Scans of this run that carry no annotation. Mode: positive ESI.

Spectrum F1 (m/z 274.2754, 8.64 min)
83.078:73 107.961:61 131.047:64 145.142:61 210.757:76 227.120:100 233.955:52 238.167:52 251.895:76 259.115:73

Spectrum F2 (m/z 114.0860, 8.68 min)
74.933:6 79.047:7 89.994:7 90.943:6 96.074:15 99.001:5 103.002:7 110.940:3 111.018:7 114.086:100

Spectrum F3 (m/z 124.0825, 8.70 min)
83.051:4 124.082:100

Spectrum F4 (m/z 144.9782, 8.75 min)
118.056:5 119.953:3 121.961:100 123.918:3 123.958:10 131.955:3 137.963:3 144.977:46

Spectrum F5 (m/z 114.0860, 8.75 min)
79.046:5 89.928:4 96.075:9 98.999:8 108.004:8 114.087:100

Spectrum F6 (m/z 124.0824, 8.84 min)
83.052:5 124.082:100

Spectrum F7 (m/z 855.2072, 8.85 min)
225.041:17 300.064:13 301.061:11 355.071:18 356.072:19 357.066:15 371.102:30 372.104:14 445.122:16 855.207:100

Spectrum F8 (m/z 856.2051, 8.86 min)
223.060:11 225.044:17 299.063:14 356.068:12 357.066:10 371.107:17 372.103:11 373.097:24 446.121:9 856.207:100

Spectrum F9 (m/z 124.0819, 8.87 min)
83.054:7 107.054:4 124.081:100

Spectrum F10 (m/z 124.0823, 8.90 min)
123.088:12 123.978:5 124.014:5 124.035:4 124.082:100

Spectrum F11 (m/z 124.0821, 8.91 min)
83.051:7 106.061:4 124.082:100

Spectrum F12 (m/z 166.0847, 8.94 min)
120.076:100 121.077:10 124.084:42 131.064:5 138.924:9 149.055:6 150.099:7

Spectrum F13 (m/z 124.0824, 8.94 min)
83.055:7 124.082:100

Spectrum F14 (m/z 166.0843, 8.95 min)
85.070:8 95.052:9 103.050:11 119.970:10 120.075:100 121.076:15 124.080:21 131.043:8 139.109:7 151.034:5

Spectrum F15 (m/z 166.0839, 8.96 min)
81.035:6 95.055:7 105.035:6 107.056:7 109.071:6 120.075:100 124.080:6 125.065:9 131.049:6 139.118:6

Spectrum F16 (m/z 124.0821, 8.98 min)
83.054:8 84.040:4 124.081:100

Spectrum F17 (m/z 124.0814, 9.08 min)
83.052:21 84.050:5 97.068:4 108.036:5 124.082:100

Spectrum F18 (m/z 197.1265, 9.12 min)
81.061:7 85.081:9 114.045:10 120.077:11 123.026:9 141.134:10 150.087:10 160.059:7 167.109:12 197.126:100

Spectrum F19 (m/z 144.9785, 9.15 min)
103.946:3 121.960:100 122.963:7 123.958:15 124.150:2 131.958:12 133.957:3 144.978:10

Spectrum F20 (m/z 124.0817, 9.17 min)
83.053:9 105.063:4 124.082:100

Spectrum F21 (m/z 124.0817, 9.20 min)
82.017:5 83.053:15 124.083:100

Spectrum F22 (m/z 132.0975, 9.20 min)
86.089:100 88.000:6 97.001:12 98.000:7 103.052:11 106.011:16 115.960:7 116.966:8 121.960:8 132.097:30

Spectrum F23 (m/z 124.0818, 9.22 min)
83.050:3 93.944:4 96.036:2 124.083:100

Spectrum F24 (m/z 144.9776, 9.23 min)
100.069:3 118.057:2 121.961:100 123.958:15 131.954:9 133.951:2 144.978:20

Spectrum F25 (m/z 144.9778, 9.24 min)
98.945:2 117.954:2 121.961:100 122.965:2 123.958:14 131.953:4 133.945:3 135.967:3 144.978:11

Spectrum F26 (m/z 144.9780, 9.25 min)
117.956:2 121.960:100 122.969:3 123.958:14 131.957:5 144.979:23

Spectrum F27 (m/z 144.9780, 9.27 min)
108.941:2 121.961:100 122.966:5 123.959:14 131.956:12 133.954:3 144.977:25

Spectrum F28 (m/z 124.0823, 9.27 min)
83.053:6 84.038:5 124.082:100

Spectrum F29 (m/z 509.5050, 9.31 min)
254.246:44 255.250:13 271.276:64 281.288:27 282.278:100 283.288:27 299.306:47 310.310:17 327.334:11 509.509:54

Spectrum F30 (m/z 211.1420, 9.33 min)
84.036:5 86.089:13 126.126:6 154.046:5 155.075:8 170.196:7 183.144:4 193.080:4 195.085:4 211.143:100

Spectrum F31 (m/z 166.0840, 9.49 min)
79.044:5 120.077:100 121.077:9 123.083:8 124.086:6 125.079:6 131.044:9 140.124:10

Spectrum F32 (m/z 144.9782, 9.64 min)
103.952:2 104.025:2 121.961:100 122.966:4 123.960:20 131.955:14 144.978:27

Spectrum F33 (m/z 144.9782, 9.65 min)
98.053:3 121.961:100 123.959:14 131.956:13 144.978:22

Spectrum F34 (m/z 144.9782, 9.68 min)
98.054:3 103.949:3 121.961:100 123.959:23 131.959:6 144.980:16

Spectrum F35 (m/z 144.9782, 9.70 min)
80.931:2 121.961:100 123.959:4 131.959:13 144.979:16

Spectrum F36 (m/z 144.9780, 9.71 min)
85.032:2 121.961:100 123.959:16 131.955:9 144.977:16

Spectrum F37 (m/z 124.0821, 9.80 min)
84.053:2 107.057:2 124.082:100

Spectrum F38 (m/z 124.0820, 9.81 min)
107.056:2 115.955:3 124.082:100

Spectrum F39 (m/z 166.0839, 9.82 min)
83.055:4 103.051:3 107.047:4 120.075:100 121.080:15 124.080:3 126.073:5 139.124:5 149.057:8 166.083:24

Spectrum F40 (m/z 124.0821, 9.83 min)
84.073:3 104.049:3 107.055:8 124.083:100

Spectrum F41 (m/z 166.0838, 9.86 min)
103.042:3 104.051:4 104.943:4 120.077:100 121.082:5 124.083:11 131.043:6 148.080:3 149.060:4 166.084:34

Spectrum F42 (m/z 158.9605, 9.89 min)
90.945:10 90.969:100

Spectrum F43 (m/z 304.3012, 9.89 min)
91.046:35 108.995:8 110.061:8 113.055:8 135.000:7 162.997:8 189.001:10 261.154:7 302.307:26 304.302:100

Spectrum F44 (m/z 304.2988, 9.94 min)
91.048:85 108.941:25 155.092:31 164.907:21 193.131:24 212.231:61 212.837:30 236.101:30 251.903:37 302.303:100

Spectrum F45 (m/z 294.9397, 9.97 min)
86.053:13 90.969:100 108.986:12 158.962:43 170.202:14 191.086:9 225.112:9 226.943:18 235.129:9 255.121:9

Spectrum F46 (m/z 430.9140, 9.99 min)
90.970:32 108.972:2 158.961:23 226.949:100 228.964:4 294.929:2 329.152:2 371.163:2 429.310:3

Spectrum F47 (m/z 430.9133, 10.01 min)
90.970:51 108.982:2 121.083:3 158.961:26 162.988:2 226.903:2 226.949:100 244.123:5 287.104:2 363.001:2

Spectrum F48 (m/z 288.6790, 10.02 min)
86.089:33 110.066:97 116.066:100 178.133:42 211.136:12 223.152:43 224.156:20 233.112:12 251.152:63 253.910:11

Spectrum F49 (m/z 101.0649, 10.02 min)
79.989:3 83.006:2 88.996:34 94.937:3 97.003:9 97.022:3 98.001:100 99.000:9 101.068:2

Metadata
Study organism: Homo sapiens
MS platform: maXis
Material: culture supernatant
Extract: SPE, 100% methanol elution
Strain: Acinetobacter radioresistens SK82
Medium: tryptic soy broth
Setting: aerobic
Method: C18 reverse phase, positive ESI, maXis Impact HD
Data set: HMP cultures full set
Tags: bacteria, cultures, gut
